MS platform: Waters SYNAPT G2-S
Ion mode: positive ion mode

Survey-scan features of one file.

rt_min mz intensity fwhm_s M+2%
9.26 187.145 3.8e2 27 -
9.26 313.184 3.8e2 16 -
9.26 675.515 3.6e2 20 -
9.27 628.498 5.9e3 6 -
9.27 814.587 5.4e3 7 15
9.27 858.614 3.3e3 6 11
9.27 656.494 3.2e3 8 -
9.27 612.468 2.9e3 6 13
9.27 700.519 2.3e3 11 15
9.27 283.264 1.5e3 6 -
9.27 820.645 1.5e3 6 -
9.27 551.416 1.4e3 4 -
9.27 529.369 1.3e3 7 -
9.27 589.371 1.1e3 5 -
9.27 573.397 1.1e3 4 -
9.27 568.441 9.8e2 8 -
9.27 617.423 6.5e2 10 -
9.27 839.662 6.4e2 26 -
9.27 729.557 6.1e2 11 -
9.27 677.419 4.1e2 10 -
9.29 770.561 7.5e3 7 13
9.29 584.473 6.6e3 4 -
9.29 250.178 1.2e3 7 -
9.29 595.444 1.1e3 6 -
9.29 496.423 9.1e2 10 -
9.29 791.490 8.3e2 7 -
9.29 753.532 6.5e2 4 -
9.29 633.395 6.4e2 8 -
9.29 703.546 6.4e2 36 -
9.29 339.158 6.4e2 7 -
9.29 237.148 6.2e2 10 -
9.29 902.628 5.7e2 4 -
9.29 815.603 5.2e2 10 -
9.29 734.534 3.8e2 21 -
9.31 540.446 6.4e3 5 -
9.31 496.420 6.2e3 5 -
9.31 479.393 2.4e3 6 -
9.31 511.360 1.6e3 5 -
9.31 747.466 1.6e3 6 -
9.31 313.274 9.1e2 27 -
9.31 522.380 8.9e2 5 -
9.31 677.428 3.6e2 14 -
9.33 435.367 5.6e3 5 -
9.33 452.394 4.1e3 6 -
9.33 555.386 3.5e3 4 -
9.33 347.315 3.3e3 3 -
9.33 309.279 3.1e3 8 -
9.33 325.271 2.7e3 5 -
9.33 369.297 2.3e3 6 -
9.33 151.097 2.1e3 4 -
9.33 571.361 2.1e3 4 -
9.33 703.439 2.0e3 6 -
9.33 385.271 2.0e3 3 -
9.33 533.404 2.0e3 4 -
9.33 864.676 1.9e3 27 -
9.33 556.398 1.8e3 7 -
9.33 550.431 1.3e3 9 -
9.33 709.508 8.2e2 7 -
9.33 636.473 4.3e2 9 -
9.33 665.387 3.9e2 49 -
9.34 594.457 4.1e3 7 -
9.34 577.432 3.5e3 6 -
9.34 615.386 3.3e3 5 18
9.34 599.412 3.1e3 4 -
9.34 621.456 2.6e3 6 -
9.34 659.412 2.5e3 5 24
9.34 600.429 2.3e3 26 -
9.34 643.438 2.0e3 5 -
9.34 665.484 1.7e3 7 -
9.34 687.465 1.3e3 6 -
9.34 578.432 1.2e3 7 -
9.34 473.306 9.1e2 10 -
9.34 449.266 5.6e2 18 -
9.34 622.467 4.7e2 25 -
9.34 863.628 3.8e2 12 -
9.36 668.618 4.3e3 11 12
9.36 794.633 1.0e3 23 -
9.36 387.136 5.7e2 10 -
9.36 841.582 5.3e2 20 -
9.36 335.167 4.6e2 33 -
9.36 866.682 4.2e2 22 -
9.38 357.212 8.1e2 86 -
9.38 371.162 4.9e2 11 -
9.38 469.351 4.4e2 9 -
9.38 694.545 3.9e2 31 -
9.39 870.651 4.5e2 21 -
9.39 425.408 4.1e2 14 -
9.39 677.471 3.6e2 26 -
9.41 904.694 1.4e3 5 -
9.41 759.556 3.6e2 11 -
9.44 355.284 2.3e3 8 -
9.44 544.457 1.8e3 8 -
9.44 327.253 1.5e3 10 -
9.44 796.739 1.3e3 10 -
9.44 821.652 1.2e3 28 -
9.44 383.316 8.3e2 12 -
9.44 758.566 7.8e2 10 -
9.44 822.753 7.8e2 9 -
9.44 768.708 7.1e2 9 -
9.44 865.688 6.1e2 11 -
9.44 801.693 5.8e2 13 -
9.44 855.678 5.4e2 10 -
9.44 677.476 5.2e2 22 -
9.44 656.546 5.1e2 11 -
9.44 898.771 4.6e2 13 -
9.44 652.407 4.3e2 11 -
9.44 882.687 3.9e2 12 -
9.44 799.678 3.9e2 27 -
9.44 250.179 3.8e2 5 -
9.44 494.353 3.6e2 15 -
9.46 626.481 9.9e2 5 -
9.46 777.628 8.4e2 23 -
9.46 594.371 5.9e2 9 -
9.46 717.568 5.6e2 10 -
9.46 803.649 4.5e2 31 -
9.46 199.180 4.4e2 38 -
9.46 827.647 4.2e2 7 -
9.47 425.411 1.5e3 7 -
9.47 481.293 1.2e3 7 -
9.47 793.579 6.4e2 10 -
9.47 919.707 6.0e2 11 -
9.47 665.499 5.8e2 3 -
9.47 771.554 5.7e2 20 -
9.47 663.452 5.4e2 13 -
9.47 600.469 5.0e2 43 -
9.47 891.665 4.9e2 17 -
9.47 906.671 4.6e2 7 -
9.47 747.567 4.5e2 8 -
9.47 702.537 4.4e2 16 -
9.47 782.724 4.3e2 9 -
9.47 593.364 4.2e2 6 -
9.49 368.425 7.6e3 5 -
9.49 516.426 1.7e3 10 -
9.49 814.574 1.6e3 8 -
9.49 819.617 1.1e3 3 -
9.49 817.667 1.0e3 19 -
9.49 829.667 9.0e2 13 -
9.49 818.621 8.6e2 11 -
9.49 240.232 7.0e2 40 -
9.49 797.738 6.8e2 9 -
9.49 577.446 6.2e2 12 -
9.49 801.643 5.4e2 8 -
9.49 523.473 5.1e2 14 -
9.49 700.526 5.1e2 19 -
9.49 822.657 4.9e2 13 -
9.49 705.516 4.8e2 4 -
9.49 280.097 4.6e2 23 -
9.49 792.706 4.4e2 7 -
9.49 812.569 4.3e2 9 -
9.49 816.660 3.9e2 27 -
9.49 870.646 3.7e2 26 -
9.51 820.650 2.3e3 14 -
9.51 775.591 1.2e3 4 -
9.51 465.319 9.1e2 8 -
9.51 733.540 7.6e2 21 -
9.51 724.521 6.4e2 5 -
9.51 844.685 5.0e2 14 -
9.51 855.685 4.9e2 13 -
9.51 411.310 4.6e2 8 -
9.51 813.639 3.5e2 17 -
9.53 730.566 1.9e3 4 -
9.53 638.608 1.2e3 10 -
9.53 797.552 5.7e2 12 -
9.53 636.468 4.4e2 7 -
9.53 788.570 3.5e2 8 -
9.54 686.541 2.9e3 6 -
9.54 284.295 1.9e3 5 -
9.54 335.167 3.7e2 5 -
9.56 642.515 2.8e3 4 -
9.56 755.530 8.5e2 3 -
9.56 902.385 6.8e2 6 -
9.56 777.541 6.6e2 12 -
9.56 733.512 6.4e2 16 -
9.56 694.632 4.2e2 6 -
9.56 579.333 3.8e2 26 -
9.58 598.489 3.4e3 4 -
9.58 554.462 3.2e3 4 -
9.58 733.521 1.9e3 8 -
9.58 481.871 6.1e2 5 -
9.58 745.533 5.5e2 12 -
9.58 577.373 5.0e2 22 -
9.58 823.318 5.0e2 16 -
9.58 526.426 4.8e2 10 -
9.58 217.106 4.1e2 34 -
9.58 250.178 4.1e2 29 -
9.59 510.437 3.9e3 4 -
9.59 962.731 9.0e2 4 -
9.59 385.235 7.3e2 6 -
9.59 401.208 6.3e2 7 -
9.59 734.538 4.5e2 39 -
9.61 689.490 2.9e3 6 -
9.61 405.358 2.8e3 6 -
9.61 466.411 1.8e3 5 -
9.61 449.384 1.8e3 4 -
9.61 339.289 8.4e2 4 -
9.61 750.609 7.6e2 18 -
9.61 383.312 5.3e2 8 -
9.61 775.623 4.4e2 22 -
9.63 645.465 5.6e3 4 -
9.63 694.520 4.3e2 12 -
